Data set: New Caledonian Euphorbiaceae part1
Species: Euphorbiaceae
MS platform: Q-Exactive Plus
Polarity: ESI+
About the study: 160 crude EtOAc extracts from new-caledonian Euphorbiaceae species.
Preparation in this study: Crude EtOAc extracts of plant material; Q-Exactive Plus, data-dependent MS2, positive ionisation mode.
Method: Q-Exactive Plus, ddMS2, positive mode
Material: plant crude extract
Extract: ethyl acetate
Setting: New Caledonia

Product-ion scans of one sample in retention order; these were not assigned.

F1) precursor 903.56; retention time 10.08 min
ProductMz	459.2195	519.2417	520.2463	531.2396	533.2589	563.2300	564.2335	565.2408	591.2681	592.2703	597.2700	623.2497	624.2544	625.2620
Abund	1019	1794	931	1436	948	5366	10000	4819	955	1238	911	3008	4407	2581

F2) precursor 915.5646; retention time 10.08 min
ProductMz	475.2100	531.2402	532.2446	535.2344	549.2505	550.2537	577.2460	578.2493	591.2614	592.2670	608.2639	609.2708	610.2738	637.2661
Abund	1562	4695	1400	1553	9951	1930	10000	2321	3237	1490	3567	7695	1755	3352

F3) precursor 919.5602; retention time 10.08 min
ProductMz	475.2121	476.2159	515.2459	531.2395	535.2337	547.2349	548.2387	549.2511	607.2567	608.2612	609.2667	825.5344	843.5414	853.5267
Abund	3342	2883	2812	3347	4160	3757	3540	5640	4302	8096	4866	5449	10000	3635

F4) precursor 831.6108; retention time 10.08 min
ProductMz	81.0705	134.0343	147.0417	148.0457	259.1688	270.1235	311.2948	317.1744	318.1804	319.1851	452.3648	536.4192	565.3134	831.6116
Abund	308	398	5586	270	296	272	159	637	6450	621	406	466	544	10000

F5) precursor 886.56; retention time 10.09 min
ProductMz	475.2129	503.2466	515.2467	521.2614	531.2406	535.2337	547.2352	548.2413	549.2513	550.2579	559.2354	591.2617	608.2636	609.2719
Abund	3113	6411	2273	2812	7173	1619	3328	2998	10000	1600	4021	4795	3167	8491

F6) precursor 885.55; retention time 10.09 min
ProductMz	475.2095	501.2335	503.2490	519.2441	531.2430	535.2310	546.2275	547.2353	548.2407	549.2517	575.2292	579.2636	607.2563	608.2641
Abund	2083	1581	3440	1074	1196	1376	1064	10000	2549	3857	1073	1335	3694	3096

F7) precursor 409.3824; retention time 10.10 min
ProductMz	69.0705	81.0703	95.0859	107.0856	109.1013	111.1170	121.1012	123.1168	133.1010	135.1166	137.1323	149.1323	203.1790	231.2103
Abund	2057	4695	10000	2355	6943	1956	3652	3335	1747	2490	5542	3330	1802	2401

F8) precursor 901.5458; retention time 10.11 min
ProductMz	69.0700	489.1917	490.1984	491.2067	519.2415	549.2123	562.2207	563.2302	564.2332	579.2621	605.2417	622.2432	623.2509	624.2544
Abund	312	717	451	491	480	384	384	10000	2379	643	304	1516	4536	1050

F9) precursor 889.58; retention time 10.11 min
ProductMz	476.2153	503.2449	504.2495	531.2405	532.2437	533.2494	549.2499	550.2545	551.2610	560.2388	592.2645	609.2708	610.2749	611.2805
Abund	2678	3896	5654	3833	7251	2749	6279	10000	5205	4263	5181	5444	8838	4038

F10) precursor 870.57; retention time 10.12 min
ProductMz	459.2180	460.2247	461.2331	492.2528	505.2192	519.2390	520.2452	531.2402	532.2464	533.2554	560.2419	577.2458	592.2687	593.2764
Abund	1479	619	300	398	240	707	233	412	389	10000	236	234	3552	9736

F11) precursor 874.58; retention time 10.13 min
ProductMz	459.2164	460.2208	461.2262	462.2322	521.2438	533.2545	534.2579	535.2609	536.2643	592.2687	593.2732	594.2777	595.2816	596.2846
Abund	475	1259	1318	818	535	2830	8838	8198	1820	583	4124	10000	9824	2761

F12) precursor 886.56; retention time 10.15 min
ProductMz	475.2114	503.2454	515.2456	521.2610	531.2393	533.2562	547.2339	548.2395	549.2502	559.2332	591.2609	593.2770	608.2629	609.2703
Abund	3118	6182	2426	2603	7808	6787	3340	3220	10000	3774	4851	5938	3325	9019

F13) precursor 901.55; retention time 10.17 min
ProductMz	69.0705	351.1560	489.1895	491.2062	519.2369	521.2197	547.2306	563.2289	564.2323	579.2509	591.2635	622.2407	623.2495	624.2534
Abund	574	1121	754	652	552	545	595	10000	2510	573	1099	1674	5098	1312

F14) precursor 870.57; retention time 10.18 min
ProductMz	459.2175	460.2242	461.2334	492.2516	519.2386	520.2437	531.2390	532.2450	533.2548	560.2406	577.2437	591.2593	592.2678	593.2758
Abund	1506	643	271	333	781	246	506	458	10000	240	275	270	3682	9663

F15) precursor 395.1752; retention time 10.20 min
ProductMz	57.0705	63.9309	63.9347	69.0704	81.0704	95.0858	98.0968	99.0998	109.1015	159.1165	182.1539	311.1171	312.1189	395.1732
Abund	455	467	663	320	444	390	10000	271	278	273	1758	5649	718	178

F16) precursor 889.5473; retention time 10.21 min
ProductMz	477.1901	478.1970	479.2046	532.2432	534.2608	537.2092	550.2576	551.2286	552.2318	592.2641	594.2806	610.2419	611.2496	612.2538
Abund	913	632	311	322	440	352	541	10000	2299	301	355	2036	6948	1516

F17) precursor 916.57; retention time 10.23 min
ProductMz	500.2226	531.2379	547.2339	548.2374	549.2485	559.2322	560.2401	574.2206	575.2286	576.2323	577.2429	578.2474	587.2290	588.2321
Abund	1041	1838	3816	2173	1582	1178	1299	1880	10000	5889	4966	2559	3906	2428

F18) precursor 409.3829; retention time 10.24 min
ProductMz	69.0705	81.0704	83.0858	93.0701	95.0858	107.0856	109.1013	121.1011	123.1169	135.1170	137.1324	147.1163	149.1327	163.1481
Abund	2327	5376	1296	1415	10000	1675	5962	2444	3813	2678	6357	1285	2491	1960

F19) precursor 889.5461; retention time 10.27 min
ProductMz	69.0706	477.1860	478.1943	479.2022	537.2086	549.2414	550.2554	551.2271	552.2294	567.2618	609.2667	610.2449	611.2485	612.2518
Abund	246	817	502	287	381	289	613	10000	2205	264	293	1959	6567	1459

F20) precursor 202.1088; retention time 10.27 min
ProductMz	68.0500	79.0295	93.0451	119.0604	120.0557	121.0633	134.0712	145.1010	159.1173	161.0821	162.0871	175.0976	179.0928	202.1089
Abund	267	314	475	331	1467	312	480	304	150	10000	630	329	687	1272

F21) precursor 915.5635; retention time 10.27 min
ProductMz	500.2222	530.2317	531.2394	547.2341	548.2382	549.2501	574.2209	575.2288	576.2319	577.2447	578.2479	587.2291	588.2314	591.2599
Abund	1158	917	1382	3687	1014	1279	1956	10000	2485	4150	1083	4097	1010	1100

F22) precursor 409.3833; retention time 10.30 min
ProductMz	69.0705	81.0704	95.0859	107.0858	109.1015	121.1013	123.1168	135.1166	137.1325	147.1169	149.1322	161.1320	163.1482	203.1792
Abund	2285	5957	10000	2588	5923	2588	3167	2189	6279	1216	2424	1431	1632	1168

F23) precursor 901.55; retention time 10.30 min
ProductMz	351.1581	489.1859	490.1969	491.2007	517.2231	519.2397	529.2244	545.2199	563.2292	564.2328	605.2389	622.2394	623.2491	624.2483
Abund	629	552	455	522	477	591	596	486	10000	2393	533	870	2781	579

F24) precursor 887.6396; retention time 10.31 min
ProductMz	319.2245	335.1620	336.1654	503.2458	531.2399	533.2553	549.2551	559.2337	591.2594	592.2648	593.2766	609.2637	610.2668	631.3957
Abund	562	10000	1249	534	873	834	1135	435	439	512	698	1100	377	1044

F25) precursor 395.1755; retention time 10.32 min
ProductMz	57.0704	64.0587	69.0704	81.0703	95.0858	96.0810	98.0967	99.1002	159.1168	182.1538	294.0912	311.1169	312.1190	395.1721
Abund	326	934	284	353	262	266	10000	423	363	1782	279	5049	418	382

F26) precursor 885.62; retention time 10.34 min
ProductMz	81.0703	95.0860	119.0857	133.1010	307.1668	317.2086	318.2119	335.1617	336.1648	503.2447	547.2347	607.2560	629.3805	630.3878
Abund	352	229	201	198	311	6157	741	10000	1158	195	621	320	1511	417

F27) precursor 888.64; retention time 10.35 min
ProductMz	319.2238	335.1616	336.1649	533.2573	534.2596	549.2551	551.2571	593.2753	594.2789	609.2696	610.2796	611.2882	631.3948	632.3995
Abund	496	10000	3440	890	550	435	1470	766	452	395	1050	2064	758	635

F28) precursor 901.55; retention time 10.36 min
ProductMz	317.2080	351.1562	489.1898	490.1949	491.2044	517.2235	519.2399	563.2278	564.2310	595.2532	605.2385	622.2405	623.2482	624.2509
Abund	495	1553	678	411	428	430	458	10000	2489	443	1025	1006	2620	631

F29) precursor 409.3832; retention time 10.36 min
ProductMz	69.0703	81.0702	95.0857	107.0856	109.1012	121.1011	123.1167	133.1008	135.1166	137.1322	147.1165	149.1321	161.1320	163.1478
Abund	1482	5884	10000	2133	5430	2554	3540	1197	2487	7510	1150	2598	1088	1703

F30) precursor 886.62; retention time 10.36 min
ProductMz	307.1668	317.2080	318.2114	335.1610	336.1644	531.2401	533.2545	547.2360	549.2506	592.2687	593.2752	629.3801	630.3843	631.3950
Abund	368	4243	1185	10000	1975	293	862	244	218	214	664	725	525	563
